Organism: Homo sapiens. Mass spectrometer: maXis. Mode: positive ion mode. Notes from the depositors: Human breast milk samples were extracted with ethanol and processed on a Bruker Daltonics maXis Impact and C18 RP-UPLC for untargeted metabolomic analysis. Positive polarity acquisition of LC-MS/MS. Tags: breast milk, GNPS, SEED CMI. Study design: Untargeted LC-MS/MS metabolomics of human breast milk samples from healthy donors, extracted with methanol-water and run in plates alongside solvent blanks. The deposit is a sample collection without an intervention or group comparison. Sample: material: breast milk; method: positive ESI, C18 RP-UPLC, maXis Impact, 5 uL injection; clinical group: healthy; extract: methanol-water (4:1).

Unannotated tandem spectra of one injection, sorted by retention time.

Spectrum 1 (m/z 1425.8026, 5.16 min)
strong (>30%): 183.1480 226.1189 436.2545 511.2871 624.3673
medium (5-30%): 211.1446 323.1732 327.1656 408.2585 437.2585 598.3042 640.3787 697.3641 1059.6202 1189.9117 1190.1599 1190.4191 1190.6720

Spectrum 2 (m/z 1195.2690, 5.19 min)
strong (>30%): 183.1497 211.1421 226.1178 268.1281 286.1412 323.1726 354.1767 381.2134 399.2240 436.2554 507.2207 598.2985 1143.6503
medium (5-30%): 371.2279 470.2437 511.2842 624.3741 1144.6449

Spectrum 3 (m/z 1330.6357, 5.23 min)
strong (>30%): 211.1420 226.1184 268.1302 286.1420 371.2309 381.2120 399.2228 436.2527
medium (5-30%): 183.1485 185.0910 227.1215 327.1647 511.2830 598.3054 624.3664 862.4875 946.5339 1059.6257

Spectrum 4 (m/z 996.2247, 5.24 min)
strong (>30%): 183.1494 211.1443 226.1190 268.1296 286.1398 323.1705 354.1774 511.2896 624.3727
medium (5-30%): 325.1882 327.1678 371.2324 381.2160 399.2279 453.2457 507.2222 697.3671 862.4786

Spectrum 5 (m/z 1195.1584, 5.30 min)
strong (>30%): 183.1489 211.1441 226.1197 268.1267 286.1403 371.2320 381.2131 399.2215 436.2538 511.2855
medium (5-30%): 227.1195 426.2336 470.2408 624.3646 862.4794 1060.6063 1143.6487 1144.6566

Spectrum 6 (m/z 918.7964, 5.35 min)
strong (>30%): 183.1478 211.1409 226.1190 323.1718 624.3710
medium (5-30%): 110.0719 197.1263 217.1340 268.1302 339.2043 354.1771 365.2056 436.2529 448.2396 453.2516 470.2481 640.3765 753.4402

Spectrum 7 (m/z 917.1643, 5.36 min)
strong (>30%): 101.0700 183.1461 226.1169 640.3798
medium (5-30%): 84.0443 169.1362 198.1245 211.1442 226.1560 242.1500 243.1449 268.1260 280.1667 323.1748 327.1652 354.1819 436.2525 587.3465

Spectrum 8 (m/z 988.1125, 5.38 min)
strong (>30%): 183.1487 226.1189 323.1730 436.2526 624.3739 640.3878
medium (5-30%): 110.0707 211.1431 227.1217 327.1649 339.2075 354.1786 438.3109 448.2295 453.2384 507.2202 574.8232 631.3704

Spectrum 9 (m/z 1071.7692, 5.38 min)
strong (>30%): 183.1494 211.1443 226.1171 323.1751 624.3666
medium (5-30%): 309.1559 328.1655 397.2234 436.2548 473.7793 511.2885 598.2978 640.8797 753.4427 862.4843 946.5469 1016.5757 1059.6249

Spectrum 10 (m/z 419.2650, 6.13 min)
strong (>30%): 211.1039 247.1211 265.1306
medium (5-30%): 131.0010 158.0173 168.9664 176.9533 178.9930 220.8868 226.0475 229.1100 243.9252 248.1262 266.1338 283.1381 339.0298 417.3015 419.2646

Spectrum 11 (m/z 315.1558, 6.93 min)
strong (>30%): 239.1334 275.1526
medium (5-30%): 255.1033 257.1452 258.1412 276.1599 293.1655 294.1657 309.1318
weak (<5%): 111.0818 115.9779 146.9776 174.9943 205.0811 207.0827 251.0742 277.1825 281.0441

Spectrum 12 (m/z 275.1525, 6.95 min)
strong (>30%): 257.1432 275.1530
medium (5-30%): 239.1329 258.1482
weak (<5%): 112.9918 115.0073 125.0771 139.0071 139.0393 146.9934 147.0343 187.0360 189.0429 190.1054 205.0479 221.1384 239.2068 240.1338

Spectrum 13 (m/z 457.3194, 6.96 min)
strong (>30%): 275.1522 293.1646
medium (5-30%): 239.1301 257.1425 276.1553 277.1896 311.1761
weak (<5%): 240.1340 294.1641

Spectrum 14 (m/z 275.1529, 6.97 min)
strong (>30%): 257.1438 275.1528
medium (5-30%): 239.1347
weak (<5%): 102.9711 110.9741 111.0112 121.0680 133.0194 145.0175 149.0259 149.0801 162.0425 167.0334 223.1552 233.1044 251.8617 258.1442 259.1484

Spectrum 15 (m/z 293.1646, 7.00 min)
strong (>30%): 275.1512 293.1629
medium (5-30%): 239.1288 253.0701 257.1387 276.1650
weak (<5%): 135.0981 139.0880 155.9758 159.9774 164.9995 181.0158 183.1043 198.9751 215.0328 223.0121 259.1822 275.2017

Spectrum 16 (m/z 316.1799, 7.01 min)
strong (>30%): 275.1520
medium (5-30%): 118.9821 149.0621 177.0096 211.0878 239.1317 257.1433 276.1558 277.1536 293.1610 294.1689
weak (<5%): 175.0009 223.1533 233.1144 240.1287 261.1444 273.1118 278.1824

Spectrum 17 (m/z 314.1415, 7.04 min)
strong (>30%): 275.1526
medium (5-30%): 95.0490 131.9757 147.0322 149.0587 239.1342 257.1405 271.1005 276.1544 293.1708
weak (<5%): 135.0891 148.9618 170.9922 174.9875 189.9917 241.0476 243.2170 311.1687

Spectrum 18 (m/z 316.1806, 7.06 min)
strong (>30%): 239.1309 257.1444 275.1538
medium (5-30%): 105.0369 119.0875 149.0574 194.0630 240.1360 243.0666 258.1446 271.0955 276.1577 278.1877 291.1220 293.1678 311.1787
weak (<5%): 152.9688 294.1257

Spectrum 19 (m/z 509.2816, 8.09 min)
strong (>30%): 509.2798
medium (5-30%): 135.1162 325.2083 337.2116 453.2191 454.2068
weak (<5%): 174.9899 183.0490 187.9725 257.0924 282.1026 413.1972 420.1308 435.2426 450.2172

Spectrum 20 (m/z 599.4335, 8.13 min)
strong (>30%): 337.2046
medium (5-30%): 319.1933 321.2035 338.2098 355.2159 356.2283
weak (<5%): 123.1156 181.0507 247.0879 320.1918 322.2289 337.2724 339.2110 339.2392 352.2324 357.2230 365.1150 497.1391

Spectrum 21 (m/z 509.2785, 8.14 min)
strong (>30%): 509.2810
medium (5-30%): 184.9506 453.2199 454.2149
weak (<5%): 133.9594 162.9980 171.0330 176.9810 217.0712 223.9715 274.8957 284.9616 323.9852 372.7933 400.8116 412.1932 507.2906

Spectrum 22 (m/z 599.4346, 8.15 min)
strong (>30%): 319.1931 337.2047
medium (5-30%): 338.2085 355.2197
weak (<5%): 109.1037 117.9602 196.9263 227.0943 229.0679 313.2747 321.2309 325.2135 338.3151 339.1999 417.2324 430.9941 459.3179 532.3241

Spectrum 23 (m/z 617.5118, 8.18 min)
strong (>30%): 335.1661 540.0034 617.5118
medium (5-30%): 125.9911 185.0284 189.0073 227.0376 275.0406 282.2827 333.1495 334.1790 336.1688 337.1680 337.2111 351.9695 477.9886 478.0175 558.0367

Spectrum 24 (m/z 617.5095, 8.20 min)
strong (>30%): 264.2620 337.1635 540.0079 617.5110
medium (5-30%): 114.9696 149.1356 184.0711 291.1261 314.2746 334.1773 336.1716 339.1568 353.9690 393.9669 455.9993 477.9999 558.0226 573.4308

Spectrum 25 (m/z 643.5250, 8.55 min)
strong (>30%): 643.5250
medium (5-30%): 184.0752 339.2873 641.4303
weak (<5%): 171.0134 248.2446 276.9922 337.1708 339.2190 352.0867 361.2712 448.5269 450.1053 582.3443 641.9395

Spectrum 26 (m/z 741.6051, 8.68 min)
strong (>30%): 184.0731 603.5304
medium (5-30%): 95.0885 163.1452 171.0392 185.0746 263.2356 381.3105 542.4234 599.5234 600.5085 604.5488 741.6023
weak (<5%): 137.1334 183.1817 251.0231 353.2456 367.9487

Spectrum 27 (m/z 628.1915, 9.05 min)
strong (>30%): 223.0658 299.0609 355.0676 356.0679
medium (5-30%): 225.0421 266.9949 281.0501 285.0103 286.0101 300.0718 303.0215 357.0731 358.0685 359.0294 360.0289 371.0999 373.0908 445.1198

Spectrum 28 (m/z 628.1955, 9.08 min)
strong (>30%): 225.0438 299.0656 355.0694
medium (5-30%): 167.0525 223.0605 224.0647 266.9913 281.0479 285.0095 286.0079 287.0074 300.0602 341.0181 356.0679 357.0670 359.0299 371.0946 429.0853

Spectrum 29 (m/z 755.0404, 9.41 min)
strong (>30%): 184.0728
medium (5-30%): 105.0679 117.0908 233.1723 291.2114 365.3014 389.2516 390.3022 392.2913 447.2975 570.5083 621.4144
weak (<5%): 107.0895 294.3191 307.2948 361.2723 367.3236 563.3817

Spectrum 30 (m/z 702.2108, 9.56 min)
strong (>30%): 184.0736 355.0699
medium (5-30%): 223.0665 224.0640 225.0466 226.0435 281.0523 285.0108 287.0066 299.0644 303.0198 339.2964 356.0751 359.0273 361.0247 373.0841 429.0892 698.9537

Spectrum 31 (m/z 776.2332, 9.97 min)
strong (>30%): 223.0629 299.0616 355.0706 359.0309 371.1010
medium (5-30%): 225.0446 281.0526 285.0116 300.0694 301.0540 356.0728 357.0674 360.0326 361.0241 373.0789 415.0342 429.0896 445.1198

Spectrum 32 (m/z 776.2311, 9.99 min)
strong (>30%): 299.0606 355.0692 356.0729 359.0280
medium (5-30%): 223.0646 225.0405 281.0482 285.0090 297.0824 300.0666 301.0595 341.0138 357.0711 371.1006 372.1047 373.0844 429.0928 430.0872

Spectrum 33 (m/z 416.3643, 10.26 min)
strong (>30%): 151.0749
medium (5-30%): 122.0738 150.0678 152.0804 177.0902 191.1067 416.3664
weak (<5%): 123.0799 135.0796 163.0742 164.0837 178.0961 205.1204

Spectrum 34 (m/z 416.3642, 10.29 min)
strong (>30%): 151.0754 191.1067
medium (5-30%): 150.0683 152.0811 177.0917 205.1188 416.3642
weak (<5%): 122.0718 123.0818 137.0603 153.0845 163.1094 175.0773 186.9842 187.1087 191.1574 247.1692

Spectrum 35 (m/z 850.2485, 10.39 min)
strong (>30%): 299.0598 355.0697 359.0275 371.0997 429.0853
medium (5-30%): 223.0613 225.0437 281.0499 285.0054 300.0597 341.0185 356.0671 357.0642 360.0287 361.0280 372.0993 373.0847 430.0853
